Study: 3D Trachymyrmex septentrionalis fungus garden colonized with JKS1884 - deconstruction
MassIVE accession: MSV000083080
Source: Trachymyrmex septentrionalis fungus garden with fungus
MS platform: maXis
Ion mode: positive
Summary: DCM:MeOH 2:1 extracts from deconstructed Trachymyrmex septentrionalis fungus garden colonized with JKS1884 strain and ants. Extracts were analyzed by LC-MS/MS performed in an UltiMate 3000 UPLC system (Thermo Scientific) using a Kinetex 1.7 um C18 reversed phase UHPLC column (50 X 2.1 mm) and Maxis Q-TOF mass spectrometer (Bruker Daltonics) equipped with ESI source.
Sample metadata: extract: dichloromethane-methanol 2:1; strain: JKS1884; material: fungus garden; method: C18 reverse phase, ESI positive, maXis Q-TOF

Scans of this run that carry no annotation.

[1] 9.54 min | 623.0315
(620.7067, 100%)
(540.0056, 75%)
(623.0327, 67%)
(477.9872, 28%)
(300.3249, 25%)
(393.9704, 19%)
(558.0160, 19%)
(455.9850, 15%)
(475.9902, 13%)
(413.9754, 13%)
(331.9550, 13%)
(415.9739, 12%)
(541.0081, 10%)
(351.9595, 6%)

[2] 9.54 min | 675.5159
(587.4299, 100%)
(675.5242, 25%)
(588.4338, 23%)
(435.3076, 21%)
(391.2444, 19%)
(211.0557, 16%)
(184.0802, 16%)
(223.1272, 16%)
(303.1558, 15%)
(363.2879, 14%)
(546.4229, 13%)
(335.2210, 13%)
(356.3903, 12%)
(657.5089, 11%)

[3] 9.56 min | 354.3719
(354.3726, 100%)
(336.3626, 2%)

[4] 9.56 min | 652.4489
(495.2653, 100%)
(551.3286, 54%)
(439.2000, 46%)
(496.2659, 38%)
(607.3948, 23%)
(649.7407, 15%)
(552.3254, 15%)
(383.1380, 14%)
(440.2064, 11%)
(608.3987, 10%)
(648.7424, 9%)
(497.2807, 7%)
(650.7231, 6%)
(384.1381, 5%)

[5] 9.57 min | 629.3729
(629.3760, 100%)
(491.4532, 4%)
(371.4018, 3%)
(117.9628, 3%)
(492.4435, 3%)
(139.1009, 3%)
(503.4543, 3%)
(299.0705, 3%)
(268.2965, 3%)
(201.1641, 3%)
(287.0133, 3%)
(315.2919, 3%)
(590.6484, 3%)
(626.6697, 3%)

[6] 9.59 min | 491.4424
(491.4435, 100%)
(489.4243, 15%)
(375.7826, 4%)
(296.2993, 3%)
(194.1869, 3%)
(334.8135, 3%)
(242.2899, 3%)

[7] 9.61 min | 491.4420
(491.4405, 100%)
(489.4229, 26%)
(242.2887, 10%)
(109.1016, 8%)
(219.8713, 8%)
(336.7893, 6%)
(282.3174, 5%)
(284.2953, 4%)
(194.1856, 4%)
(240.2753, 4%)
(336.3626, 4%)

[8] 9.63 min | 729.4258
(497.2790, 100%)
(498.2815, 32%)
(233.1528, 19%)
(441.2162, 14%)
(201.1259, 12%)
(499.2820, 5%)
(234.1566, 5%)
(175.1123, 4%)
(515.2977, 3%)
(442.2171, 2%)

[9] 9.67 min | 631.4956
(474.3115, 100%)
(530.3745, 59%)
(586.4362, 29%)
(475.3162, 26%)
(531.3766, 25%)
(418.2485, 23%)
(587.4388, 12%)
(419.2525, 7%)
(362.1876, 4%)
(476.3187, 4%)
(532.3819, 3%)
(588.4487, 2%)

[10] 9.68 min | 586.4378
(474.3122, 100%)
(418.2489, 44%)
(475.3154, 34%)
(530.3748, 23%)
(362.1857, 13%)
(531.3741, 10%)
(419.2498, 10%)
(586.4379, 6%)
(476.3186, 4%)
(324.2122, 4%)
(420.2536, 3%)
(306.1244, 3%)
(282.1626, 3%)
(363.1874, 2%)

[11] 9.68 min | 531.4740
(531.4733, 100%)
(529.4578, 56%)
(528.5500, 9%)
(376.2100, 6%)
(529.3926, 4%)
(282.3094, 4%)
(177.1677, 4%)
(283.2596, 3%)
(284.3310, 3%)
(398.8328, 3%)
(149.1332, 3%)
(210.1948, 3%)
(285.2953, 3%)
(406.8050, 3%)

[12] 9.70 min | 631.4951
(474.3123, 100%)
(530.3749, 67%)
(586.4380, 35%)
(475.3143, 32%)
(418.2488, 26%)
(531.3793, 16%)
(587.4439, 10%)
(476.3187, 6%)
(362.1848, 5%)
(532.3826, 5%)
(419.2520, 4%)
(342.2170, 3%)
(324.2115, 2%)

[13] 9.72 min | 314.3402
(282.3175, 100%)
(283.3176, 37%)
(226.2530, 12%)
(314.3395, 11%)
(244.2639, 11%)
(254.2894, 8%)
(312.3605, 7%)
(228.2611, 5%)
(255.2908, 5%)
(268.2928, 5%)
(118.1245, 4%)
(284.3262, 4%)
(181.1011, 4%)
(184.2074, 4%)

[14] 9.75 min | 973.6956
(885.6038, 100%)
(886.6053, 57%)
(973.6977, 48%)
(813.5901, 45%)
(661.4668, 39%)
(701.4983, 35%)
(725.4955, 33%)
(713.4925, 26%)
(827.5934, 24%)
(726.4994, 23%)
(627.4601, 22%)
(795.5767, 22%)
(477.3583, 21%)
(851.6121, 20%)

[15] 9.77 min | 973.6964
(885.6109, 100%)
(813.5866, 74%)
(973.6989, 68%)
(886.6085, 54%)
(725.4957, 41%)
(661.4619, 34%)
(726.5005, 33%)
(645.4731, 33%)
(811.6162, 32%)
(715.5120, 30%)
(701.4976, 30%)
(461.3569, 30%)
(827.5950, 29%)
(702.4936, 29%)

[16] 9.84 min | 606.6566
(606.6548, 100%)
(323.3345, 7%)
(296.3295, 6%)
(352.3981, 4%)
(604.6673, 4%)
(590.6495, 4%)
(354.3777, 3%)
(267.2611, 3%)
(324.3291, 3%)
(604.6221, 2%)
(282.3134, 2%)
(202.2191, 2%)
(300.3304, 2%)
(603.4209, 2%)

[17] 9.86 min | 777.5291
(433.3075, 100%)
(605.4125, 72%)
(603.5259, 40%)
(434.3110, 36%)
(492.3230, 29%)
(606.4111, 16%)
(184.0724, 14%)
(229.1545, 14%)
(777.5272, 14%)
(495.4229, 13%)
(251.1144, 12%)
(604.5338, 11%)
(351.2099, 9%)
(378.3148, 9%)

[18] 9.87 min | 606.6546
(606.6546, 100%)
(177.0875, 9%)
(267.2642, 6%)
(352.3927, 5%)
(479.2574, 5%)
(604.6487, 5%)
(296.3291, 5%)
(237.1108, 5%)
(340.3932, 5%)
(590.6530, 4%)
(480.2705, 4%)
(327.3823, 4%)
(192.1164, 3%)
(323.3266, 3%)

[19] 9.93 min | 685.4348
(685.4365, 100%)
(629.3716, 20%)
(423.2026, 11%)
(630.3820, 4%)
(107.0870, 4%)
(97.0666, 3%)
(149.1306, 3%)
(670.4880, 3%)
(161.0897, 3%)
(282.2349, 3%)
(459.3382, 3%)
(683.5473, 3%)
(237.1662, 3%)
(682.3396, 3%)

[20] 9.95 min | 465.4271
(465.4258, 100%)
(356.3933, 4%)
(338.3780, 4%)
(340.3903, 3%)
(356.3655, 3%)
(284.3403, 2%)
(299.0643, 2%)
(463.2328, 2%)
(268.3115, 2%)
(180.1087, 2%)
(300.3291, 2%)
(111.0338, 2%)
(354.4044, 2%)
(284.3138, 2%)

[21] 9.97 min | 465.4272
(465.4260, 100%)
(338.3745, 3%)
(267.2639, 2%)
(356.3884, 1%)
(340.4030, 1%)
(158.1887, 1%)
(241.1020, 1%)
(351.1924, 1%)
(297.2421, 1%)
(324.3596, 1%)
(109.1013, 1%)
(463.3137, 1%)
(255.0086, 1%)
(173.0794, 1%)

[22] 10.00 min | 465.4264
(465.4272, 100%)
(338.3753, 8%)
(356.3923, 4%)
(340.3941, 2%)
(463.3014, 2%)
(297.2429, 2%)
(463.2604, 2%)
(285.0800, 2%)
(108.0879, 1%)
(337.1595, 1%)
(268.2899, 1%)
(347.1982, 1%)
(239.2340, 1%)
(189.1331, 1%)

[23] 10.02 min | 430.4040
(430.4021, 100%)
(268.2771, 7%)
(123.1128, 6%)
(354.3728, 6%)
(410.4324, 6%)
(163.1535, 5%)
(111.1228, 5%)
(302.3231, 5%)
(114.0915, 5%)
(280.2996, 4%)
(428.4239, 4%)
(301.2794, 4%)
(398.3854, 4%)
(187.1438, 4%)

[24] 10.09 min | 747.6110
(747.6083, 100%)
(745.5407, 6%)
(333.1979, 6%)
(433.3095, 6%)
(207.0989, 5%)
(615.4037, 4%)
(435.3253, 4%)
(745.6121, 4%)
(491.3664, 4%)
(657.4320, 4%)
(300.3221, 4%)
(489.3599, 4%)
(434.3125, 4%)
(497.2746, 4%)

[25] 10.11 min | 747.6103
(747.6114, 100%)
(433.3071, 35%)
(745.5487, 12%)
(657.4532, 10%)
(435.3217, 9%)
(434.3099, 8%)
(617.3935, 7%)
(247.1340, 6%)
(658.4366, 5%)
(615.3943, 5%)
(607.4567, 5%)
(207.1084, 5%)
(505.3324, 5%)
(744.6218, 5%)

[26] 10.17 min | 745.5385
(433.3062, 100%)
(434.3109, 26%)
(657.4503, 25%)
(492.3197, 17%)
(335.2204, 15%)
(745.5365, 12%)
(505.3283, 11%)
(658.4551, 9%)
(616.4443, 6%)
(727.5279, 6%)
(493.3268, 5%)
(506.3345, 5%)
(617.4392, 5%)
(247.1299, 4%)

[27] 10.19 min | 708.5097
(551.3260, 100%)
(495.2644, 80%)
(607.3900, 79%)
(663.4525, 51%)
(608.3943, 36%)
(552.3307, 33%)
(496.2682, 24%)
(664.4573, 21%)
(439.2008, 15%)
(609.3954, 8%)
(553.3335, 7%)
(440.2076, 5%)
(497.2709, 4%)
(665.4576, 4%)

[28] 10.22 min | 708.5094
(551.3271, 100%)
(495.2644, 90%)
(607.3892, 83%)
(663.4519, 46%)
(552.3295, 37%)
(608.3926, 32%)
(496.2685, 27%)
(664.4547, 21%)
(439.2013, 18%)
(553.3327, 7%)
(609.3942, 6%)
(665.4557, 5%)
(497.2713, 5%)
(440.2060, 5%)

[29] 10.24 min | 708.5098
(551.3266, 100%)
(495.2637, 86%)
(607.3903, 84%)
(663.4521, 48%)
(552.3333, 37%)
(608.3930, 33%)
(496.2661, 24%)
(664.4553, 21%)
(439.2006, 20%)
(609.4000, 9%)
(553.3347, 8%)
(665.4617, 5%)
(497.2698, 5%)
(440.2050, 4%)

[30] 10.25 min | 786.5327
(124.0864, 100%)
(551.3255, 25%)
(495.2650, 23%)
(607.3874, 19%)
(663.4550, 14%)
(125.0846, 12%)
(123.0930, 10%)
(608.4009, 9%)
(552.3384, 9%)
(664.4609, 8%)
(496.2662, 7%)
(439.2071, 5%)
(122.0965, 5%)
(609.4114, 3%)

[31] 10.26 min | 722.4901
(685.4344, 100%)
(495.2630, 28%)
(551.3267, 27%)
(607.3890, 21%)
(552.3322, 11%)
(663.4534, 10%)
(608.3943, 9%)
(496.2675, 8%)
(439.1993, 6%)
(686.4387, 5%)
(664.4565, 4%)

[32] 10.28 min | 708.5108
(551.3280, 100%)
(495.2653, 95%)
(607.3905, 77%)
(663.4537, 46%)
(552.3310, 33%)
(608.3943, 30%)
(496.2690, 27%)
(664.4575, 22%)
(439.2033, 19%)
(553.3359, 7%)
(609.3992, 6%)
(665.4596, 5%)
(497.2737, 5%)
(440.2050, 5%)

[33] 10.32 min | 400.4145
(282.3164, 100%)
(284.3316, 35%)
(344.3502, 30%)
(283.3236, 22%)
(300.3255, 21%)
(345.3566, 10%)
(170.1974, 6%)
(268.3039, 6%)
(177.1058, 5%)
(366.3950, 5%)
(300.2622, 5%)
(137.1339, 4%)

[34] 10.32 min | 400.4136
(282.3145, 100%)
(344.3486, 31%)
(284.3307, 23%)
(283.3168, 19%)
(300.3254, 16%)
(296.3299, 11%)
(133.9763, 5%)
(324.3650, 4%)
(340.1927, 4%)
(345.3461, 4%)
(328.3490, 4%)
(368.2918, 3%)
(368.4061, 3%)
(240.2502, 3%)

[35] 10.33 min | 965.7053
(749.4943, 100%)
(837.5782, 91%)
(838.5870, 64%)
(725.4902, 64%)
(750.4941, 53%)
(685.4643, 47%)
(726.4940, 45%)
(697.4536, 40%)
(877.6082, 35%)
(708.4880, 34%)
(819.5736, 34%)
(965.7092, 32%)
(839.5935, 30%)
(669.4828, 28%)

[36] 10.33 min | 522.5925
(522.5931, 100%)
(352.3551, 8%)
(520.5744, 6%)
(370.3612, 6%)
(270.3105, 4%)
(328.3523, 3%)
(282.3137, 3%)
(267.2643, 3%)
(356.3827, 3%)
(268.2920, 2%)
(506.5751, 2%)
(239.2326, 2%)
(296.3269, 2%)
(371.3641, 2%)

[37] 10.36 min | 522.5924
(522.5946, 100%)
(352.3522, 12%)
(520.5834, 6%)
(370.3733, 6%)
(328.3569, 5%)
(270.3135, 4%)
(296.3268, 4%)
(268.2991, 4%)
(282.3131, 3%)
(356.3919, 2%)
(256.2961, 2%)
(239.2321, 2%)
(353.3624, 2%)
(284.3189, 2%)

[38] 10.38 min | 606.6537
(606.6570, 100%)
(323.3327, 5%)
(352.3999, 5%)
(267.2675, 5%)
(604.6398, 5%)
(353.3928, 4%)
(284.2943, 4%)
(590.6578, 4%)
(586.6445, 3%)
(324.3357, 3%)
(604.6927, 3%)
(296.3287, 3%)
(283.3217, 2%)
(125.0989, 2%)

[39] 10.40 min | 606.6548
(606.6536, 100%)
(267.2644, 7%)
(296.3356, 6%)
(604.6734, 6%)
(604.6326, 5%)
(370.3626, 4%)
(282.2756, 4%)
(352.3929, 4%)
(284.3287, 4%)
(340.3922, 3%)
(268.2729, 3%)
(590.6573, 3%)
(284.2993, 3%)
(323.3291, 3%)

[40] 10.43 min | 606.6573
(606.6559, 100%)
(323.3316, 11%)
(352.3924, 10%)
(267.2619, 6%)
(296.3377, 6%)
(340.3966, 4%)
(604.6370, 4%)
(604.6724, 4%)
(268.2728, 3%)
(591.6470, 3%)
(297.3336, 3%)
(353.3919, 3%)
(326.3824, 3%)
(284.3113, 2%)

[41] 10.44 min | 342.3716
(254.2833, 100%)
(272.2944, 46%)
(340.3930, 31%)
(255.2863, 29%)
(282.3153, 24%)
(256.3024, 11%)
(310.3494, 10%)
(273.2978, 6%)
(342.3733, 6%)
(184.2005, 6%)
(283.3176, 5%)
(226.2527, 5%)
(298.3429, 4%)
(198.2188, 3%)

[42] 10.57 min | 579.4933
(579.4969, 100%)
(300.3273, 11%)
(576.6506, 5%)
(268.2953, 3%)
(324.3560, 3%)
(301.3247, 3%)
(323.3291, 2%)
(239.2345, 2%)
(296.3382, 2%)
(282.3153, 2%)
(270.3108, 2%)
(284.3330, 2%)
(282.2819, 2%)
(577.6071, 2%)

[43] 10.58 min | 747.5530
(433.3065, 100%)
(492.3181, 52%)
(747.5487, 37%)
(434.3102, 30%)
(505.3249, 29%)
(493.3196, 21%)
(524.3082, 12%)
(617.4177, 12%)
(389.2397, 12%)
(506.3415, 11%)
(449.3022, 10%)
(449.2613, 9%)
(576.4089, 9%)
(367.1849, 8%)

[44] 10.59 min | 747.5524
(433.3070, 100%)
(434.3089, 28%)
(747.5551, 25%)
(492.3197, 22%)
(617.4153, 18%)
(505.3315, 17%)
(506.3376, 12%)
(618.4142, 9%)
(435.3192, 8%)
(493.3258, 7%)
(524.3092, 7%)
(367.1899, 5%)
(547.3729, 5%)
(449.2667, 4%)

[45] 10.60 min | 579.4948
(579.4932, 100%)
(300.3245, 12%)
(577.6469, 3%)
(296.3289, 3%)
(352.3876, 3%)
(239.2367, 3%)
(576.6345, 2%)
(268.3024, 2%)
(267.2672, 2%)
(282.2815, 2%)
(324.3633, 2%)
(268.2751, 2%)
(323.3282, 2%)
(563.6148, 2%)

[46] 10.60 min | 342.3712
(340.3910, 100%)
(272.2941, 69%)
(273.2979, 14%)
(310.3404, 13%)
(188.2002, 12%)
(282.3143, 10%)
(189.2049, 9%)
(229.1021, 8%)
(272.2522, 7%)
(185.2182, 7%)
(296.3309, 6%)
(286.3089, 6%)
(284.3305, 6%)
(184.2192, 6%)

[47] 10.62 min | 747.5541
(433.3058, 100%)
(617.4172, 66%)
(434.3099, 37%)
(618.4229, 22%)
(747.5543, 21%)
(207.1001, 9%)
(619.4225, 8%)
(435.3103, 5%)
(599.4076, 4%)
(505.3304, 3%)
(492.3192, 3%)
(319.2213, 3%)
(589.4362, 3%)
(451.3149, 3%)

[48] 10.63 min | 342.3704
(272.2947, 100%)
(340.3926, 100%)
(273.2971, 32%)
(254.2810, 16%)
(323.1165, 11%)
(274.3003, 11%)
(310.3393, 9%)
(272.2541, 9%)
(244.2596, 6%)
(295.1492, 6%)
(273.1620, 5%)

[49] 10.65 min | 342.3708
(340.3906, 100%)
(272.2940, 73%)
(273.2983, 25%)
(254.2871, 12%)
(240.2745, 8%)
(226.2540, 7%)
(148.0239, 6%)
(177.0011, 5%)
(273.1454, 5%)
(239.0942, 5%)

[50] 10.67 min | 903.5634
(520.2418, 100%)
(606.2809, 85%)
(903.5632, 76%)
(521.2441, 38%)
(607.2865, 34%)
(492.2538, 32%)
(519.2384, 24%)
(460.2228, 20%)
(548.2764, 19%)
(635.2787, 17%)
(886.5555, 16%)
(575.2618, 15%)
(515.2444, 14%)
(593.2768, 11%)

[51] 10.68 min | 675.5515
(675.5537, 100%)
(356.3794, 16%)
(97.0919, 4%)
(259.2027, 4%)
(295.2786, 4%)
(240.0983, 3%)
(340.3931, 3%)
(338.3787, 3%)
(578.3849, 3%)
(673.5764, 3%)
(111.0791, 2%)
(264.2055, 2%)
(173.1145, 2%)
(357.1955, 2%)

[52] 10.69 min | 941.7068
(853.6143, 100%)
(854.6157, 54%)
(765.5275, 48%)
(835.6012, 32%)
(766.5327, 32%)
(701.5030, 28%)
(836.6162, 24%)
(941.7076, 19%)
(541.3853, 18%)
(855.6136, 17%)
(684.4890, 13%)
(335.2207, 13%)
(923.6838, 12%)
(461.3578, 11%)

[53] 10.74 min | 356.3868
(354.4084, 100%)
(226.2512, 8%)
(244.2642, 7%)
(338.3722, 6%)
(272.2941, 4%)
(227.2534, 4%)
(109.0955, 4%)
(210.1886, 4%)
(161.0944, 3%)
(289.1507, 3%)
(146.9118, 3%)
(228.2709, 3%)

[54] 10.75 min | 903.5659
(661.3018, 100%)
(575.2654, 58%)
(662.3004, 40%)
(515.2440, 20%)
(903.5672, 20%)
(576.2684, 19%)
(663.3044, 11%)
(516.2474, 8%)
(660.2904, 6%)
(593.2781, 6%)
(577.2780, 5%)
(548.2666, 4%)
(547.2729, 4%)
(594.2872, 4%)

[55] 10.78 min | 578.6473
(578.6535, 100%)
(300.3247, 33%)
(576.6447, 14%)
(326.3726, 8%)
(296.3287, 8%)
(284.3327, 7%)
(576.6024, 6%)
(562.6119, 6%)
(268.3004, 6%)
(352.3981, 5%)
(312.3615, 5%)
(270.3185, 5%)
(324.3641, 5%)
(301.3266, 5%)

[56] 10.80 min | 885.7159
(797.6337, 100%)
(461.3617, 61%)
(885.7091, 49%)
(867.7210, 31%)
(798.6212, 30%)
(449.2914, 23%)
(629.4738, 22%)
(868.6941, 19%)
(391.2797, 15%)
(462.3617, 15%)
(335.2061, 15%)
(377.2774, 14%)
(645.5052, 14%)
(611.4547, 14%)

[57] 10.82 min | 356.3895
(354.4082, 100%)
(356.3875, 15%)
(310.3469, 14%)
(300.3269, 4%)
(212.2359, 4%)
(118.1263, 4%)
(311.3477, 3%)
(161.1765, 3%)
(202.2289, 3%)
(268.3033, 3%)
(297.1505, 2%)
(156.1704, 2%)
(269.3051, 2%)

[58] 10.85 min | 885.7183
(797.6222, 100%)
(885.7191, 50%)
(798.6349, 42%)
(335.2153, 29%)
(461.3593, 29%)
(799.6378, 28%)
(867.7157, 25%)
(573.4780, 23%)
(868.6995, 20%)
(247.1346, 20%)
(462.3594, 15%)
(449.2822, 14%)
(629.4765, 13%)
(377.2758, 13%)

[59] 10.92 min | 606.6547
(606.6574, 100%)
(352.3987, 5%)
(323.3326, 4%)
(326.3802, 4%)
(604.6785, 3%)
(590.6609, 3%)
(340.3940, 3%)
(284.3294, 3%)
(604.6398, 3%)
(280.2961, 2%)
(292.3098, 2%)
(324.3440, 2%)
(356.3894, 2%)
(267.2610, 2%)

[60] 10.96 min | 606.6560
(606.6545, 100%)
(296.3261, 11%)
(323.3281, 9%)
(267.2674, 8%)
(352.3965, 6%)
(604.6637, 4%)
(284.3330, 4%)
(324.3246, 4%)
(270.3124, 3%)
(300.3275, 3%)
(326.3804, 3%)
(297.3203, 3%)
(354.3646, 3%)
(286.3241, 3%)

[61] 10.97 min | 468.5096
(272.2924, 100%)
(466.5311, 67%)
(296.2945, 60%)
(314.3044, 51%)
(298.3105, 31%)
(273.2946, 30%)
(300.3275, 29%)
(356.3878, 27%)
(338.3772, 25%)
(340.3875, 24%)
(297.2974, 22%)
(254.2854, 10%)
(282.3091, 10%)
(299.3111, 8%)

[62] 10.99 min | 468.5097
(272.2938, 100%)
(296.2922, 96%)
(314.3027, 76%)
(466.5321, 63%)
(298.3085, 47%)
(356.3838, 21%)
(338.3819, 21%)
(340.3929, 20%)
(315.3098, 19%)
(280.2973, 19%)
(300.3239, 16%)
(273.3051, 14%)
(468.5130, 12%)
(282.3171, 11%)

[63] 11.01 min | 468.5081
(466.5344, 100%)
(272.2942, 75%)
(296.2932, 64%)
(314.3057, 51%)
(298.3074, 47%)
(300.3240, 46%)
(466.4948, 28%)
(340.3908, 27%)
(280.2979, 23%)
(356.3915, 21%)
(267.2624, 21%)
(315.3038, 20%)
(273.2996, 20%)
(301.3224, 20%)

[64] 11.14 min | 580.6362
(578.6544, 100%)
(580.6421, 54%)
(300.3257, 46%)
(270.3155, 12%)
(296.3326, 10%)
(284.3319, 9%)
(282.3176, 8%)
(352.4008, 7%)
(239.2331, 7%)
(356.3985, 7%)
(268.2926, 6%)
(324.3539, 6%)
(562.6237, 6%)
(338.3847, 6%)

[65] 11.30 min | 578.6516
(578.6541, 100%)
(300.3319, 24%)
(576.6426, 13%)
(562.6313, 12%)
(338.3708, 12%)
(295.3022, 8%)
(326.3730, 7%)
(268.2900, 6%)
(267.2643, 6%)
(324.3675, 5%)
(507.4477, 4%)
(271.3192, 4%)
(576.6963, 4%)
(296.3348, 4%)

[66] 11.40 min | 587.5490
(587.5486, 100%)
(340.3957, 2%)
(584.5958, 2%)
(352.3821, 2%)
(192.1831, 1%)
(585.4315, 1%)
(221.0592, 1%)
(271.3226, 1%)
(301.3282, 1%)
(585.6161, 1%)
(519.3746, 1%)
(357.3693, 1%)

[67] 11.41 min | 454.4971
(452.5174, 100%)
(284.3295, 41%)
(300.3197, 29%)
(254.2848, 23%)
(282.3128, 20%)
(283.3174, 13%)
(452.4337, 9%)
(199.0222, 8%)
(301.3279, 7%)
(436.4805, 7%)
(343.3820, 7%)
(393.2039, 7%)
(338.3810, 6%)
(454.4910, 6%)

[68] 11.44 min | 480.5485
(480.5483, 100%)
(356.3904, 12%)
(478.5374, 4%)
(357.3957, 4%)
(109.0991, 4%)
(263.1310, 3%)
(256.2953, 3%)
(338.3339, 2%)
(338.3776, 2%)
(328.3732, 2%)
(128.1085, 2%)
(228.2286, 2%)
(370.3784, 2%)
(142.1259, 2%)

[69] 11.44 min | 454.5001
(452.5153, 100%)
(284.3273, 30%)
(300.3232, 27%)
(338.3742, 27%)
(282.3132, 20%)
(254.2805, 12%)
(340.3843, 10%)
(413.2739, 7%)
(298.2976, 7%)
(167.1475, 6%)
(312.3690, 6%)
(285.3412, 5%)
(114.1307, 5%)
(284.2866, 5%)

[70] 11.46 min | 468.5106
(466.5309, 100%)
(340.3911, 31%)
(356.3886, 24%)
(300.3209, 23%)
(272.2946, 19%)
(341.4090, 11%)
(212.2347, 11%)
(380.4204, 10%)
(298.3012, 10%)
(254.2785, 9%)
(141.1257, 7%)
(352.3906, 7%)
(408.4481, 6%)
(232.9503, 6%)

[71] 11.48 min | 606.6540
(606.6561, 100%)
(267.2716, 6%)
(296.3284, 6%)
(604.6793, 4%)
(323.3303, 4%)
(282.3076, 4%)
(352.3582, 3%)
(328.3539, 3%)
(340.3954, 3%)
(298.3155, 3%)
(284.3295, 3%)
(310.3172, 3%)
(354.3703, 3%)
(285.3250, 2%)

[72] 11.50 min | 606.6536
(606.6511, 100%)
(296.3327, 6%)
(352.3903, 5%)
(604.6647, 4%)
(323.3276, 4%)
(354.3708, 3%)
(590.6370, 3%)
(282.3146, 3%)
(328.3577, 3%)
(268.2753, 2%)
(267.2713, 2%)
(284.3278, 2%)
(299.3136, 2%)
(329.3600, 2%)

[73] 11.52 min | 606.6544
(606.6528, 100%)
(296.3335, 9%)
(340.3958, 5%)
(328.3487, 4%)
(352.3932, 3%)
(267.2688, 3%)
(284.3311, 3%)
(268.2734, 3%)
(590.6587, 3%)
(323.3322, 3%)
(604.6317, 3%)
(285.3334, 3%)
(353.4005, 2%)
(298.3177, 2%)

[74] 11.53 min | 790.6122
(722.6241, 100%)
(723.6278, 43%)
(420.2665, 17%)
(724.6479, 9%)
(184.0718, 4%)
(340.2800, 4%)
(523.3203, 4%)
(265.1781, 3%)
(120.9884, 3%)
(354.2329, 3%)
(397.3807, 3%)
(724.4616, 3%)
(237.1091, 3%)
(391.2068, 3%)

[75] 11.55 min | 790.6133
(722.6302, 100%)
(723.6303, 28%)
(420.2690, 20%)
(184.0720, 12%)
(724.6512, 8%)
(146.0186, 4%)
(205.1155, 4%)
(421.2689, 4%)
(647.4836, 3%)
(618.2275, 3%)
(124.0654, 3%)
(362.2512, 3%)
(251.1307, 3%)
(420.2140, 3%)

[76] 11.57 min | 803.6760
(803.6719, 100%)
(279.1204, 6%)
(184.0675, 5%)
(735.6604, 4%)
(734.6724, 4%)
(277.2084, 4%)
(801.6042, 4%)
(193.0804, 4%)
(328.3017, 3%)
(238.2248, 3%)
(722.6459, 3%)
(801.6935, 3%)
(489.3484, 3%)
(222.0352, 3%)

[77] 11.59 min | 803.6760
(803.6717, 100%)
(184.0715, 14%)
(734.6785, 10%)
(801.4910, 8%)
(801.6359, 7%)
(670.3972, 7%)
(132.1100, 6%)
(193.9977, 6%)
(226.0462, 6%)
(735.6492, 6%)
(561.3652, 6%)
(120.9701, 5%)
(690.5000, 5%)
(228.9472, 5%)

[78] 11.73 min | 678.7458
(356.3912, 100%)
(357.3908, 28%)
(676.7150, 16%)
(338.3777, 13%)
(676.7578, 12%)
(356.2954, 11%)
(660.7153, 11%)
(340.3864, 11%)
(184.0785, 10%)
(366.3732, 8%)
(280.3068, 7%)
(292.1451, 7%)
(518.5683, 7%)
(422.3397, 7%)

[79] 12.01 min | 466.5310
(466.5268, 100%)
(356.3873, 32%)
(357.3910, 7%)
(109.0992, 6%)
(277.1422, 5%)
(341.3873, 5%)
(242.2446, 5%)
(282.3158, 5%)
(328.3479, 5%)
(296.3335, 5%)
(300.3227, 5%)
(158.1895, 4%)
(464.5205, 4%)
(314.3315, 4%)

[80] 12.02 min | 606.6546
(606.6539, 100%)
(352.3932, 10%)
(267.2651, 7%)
(296.3279, 6%)
(323.3311, 6%)
(590.6613, 3%)
(604.6476, 2%)
(328.3609, 2%)
(284.3268, 2%)
(298.3077, 2%)
(589.6560, 2%)
(297.3370, 2%)
(340.3903, 2%)
(590.6147, 1%)

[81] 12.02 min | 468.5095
(466.5353, 100%)
(356.3877, 49%)
(214.2609, 11%)
(355.0844, 10%)
(357.3942, 9%)
(177.1050, 8%)
(300.3322, 8%)
(310.3411, 7%)
(338.3775, 7%)
(209.0650, 7%)
(314.3364, 7%)
(311.1738, 7%)
(327.3468, 6%)
(352.3777, 6%)

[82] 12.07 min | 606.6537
(606.6540, 100%)
(352.3946, 7%)
(284.3262, 6%)
(267.2636, 5%)
(282.3161, 5%)
(323.3343, 4%)
(604.6514, 4%)
(296.3299, 3%)
(590.6395, 3%)
(590.6588, 3%)
(340.3869, 2%)
(254.2791, 2%)
(268.2643, 2%)
(522.5535, 2%)

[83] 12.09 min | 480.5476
(480.5478, 100%)
(328.3566, 52%)
(356.3835, 8%)
(329.3605, 7%)
(310.3438, 6%)
(284.3319, 4%)
(357.3940, 4%)
(478.5356, 3%)
(228.2648, 3%)
(256.3026, 3%)
(338.3799, 3%)
(312.3610, 2%)
(282.3122, 2%)
(244.2740, 1%)

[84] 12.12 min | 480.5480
(480.5467, 100%)
(328.3570, 36%)
(356.3845, 6%)
(329.3595, 6%)
(256.2988, 3%)
(310.3458, 3%)
(284.3290, 2%)
(257.3018, 2%)
(338.3739, 2%)
(228.2708, 2%)
(340.3923, 1%)
(336.3669, 1%)
(357.3925, 1%)
(314.9620, 1%)

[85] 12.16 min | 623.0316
(540.0048, 100%)
(623.0297, 87%)
(620.7054, 63%)
(477.9881, 47%)
(558.0143, 32%)
(415.9684, 20%)
(393.9694, 20%)
(475.9951, 17%)
(455.9874, 16%)
(541.0043, 15%)
(331.9514, 11%)
(413.9733, 10%)
(351.9563, 10%)
(300.3262, 9%)

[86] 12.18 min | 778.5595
(603.5327, 100%)
(184.0734, 87%)
(604.5428, 52%)
(495.4058, 25%)
(180.1390, 23%)
(352.1493, 23%)
(267.2671, 14%)
(341.3008, 13%)
(278.1171, 11%)
(95.0840, 10%)
(263.2349, 10%)
(605.5445, 9%)
(334.1469, 9%)
(496.4090, 8%)

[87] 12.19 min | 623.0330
(540.0048, 100%)
(623.0322, 91%)
(620.7080, 55%)
(477.9898, 41%)
(558.0195, 30%)
(475.9920, 29%)
(413.9775, 20%)
(415.9742, 14%)
(455.9869, 13%)
(393.9687, 12%)
(331.9525, 12%)
(541.0120, 8%)
(351.9600, 7%)
(353.9537, 7%)

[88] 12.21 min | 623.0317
(623.0318, 100%)
(540.0043, 84%)
(477.9875, 44%)
(620.7061, 34%)
(393.9685, 29%)
(558.0159, 27%)
(455.9877, 22%)
(415.9679, 20%)
(413.9750, 17%)
(475.9951, 15%)
(226.9460, 11%)
(541.0120, 11%)
(331.9556, 9%)
(289.9421, 8%)

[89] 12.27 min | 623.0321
(623.0311, 100%)
(540.0042, 83%)
(477.9886, 45%)
(558.0199, 29%)
(455.9892, 22%)
(393.9685, 22%)
(475.9923, 15%)
(413.9787, 14%)
(415.9655, 13%)
(620.7049, 12%)
(541.0034, 12%)
(331.9489, 9%)
(351.9580, 8%)
(226.9505, 7%)

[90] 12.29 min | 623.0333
(540.0058, 100%)
(623.0320, 92%)
(558.0152, 40%)
(477.9870, 35%)
(455.9828, 26%)
(393.9720, 26%)
(475.9913, 23%)
(413.9769, 21%)
(415.9690, 17%)
(351.9606, 13%)
(331.9567, 11%)
(541.0076, 10%)
(287.9467, 9%)
(125.9913, 8%)

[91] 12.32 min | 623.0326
(540.0073, 100%)
(623.0320, 91%)
(477.9896, 49%)
(558.0159, 37%)
(393.9705, 27%)
(455.9849, 23%)
(475.9956, 23%)
(413.9756, 16%)
(331.9532, 15%)
(415.9743, 13%)
(541.0068, 13%)
(351.9591, 8%)
(289.9440, 7%)
(457.9902, 6%)
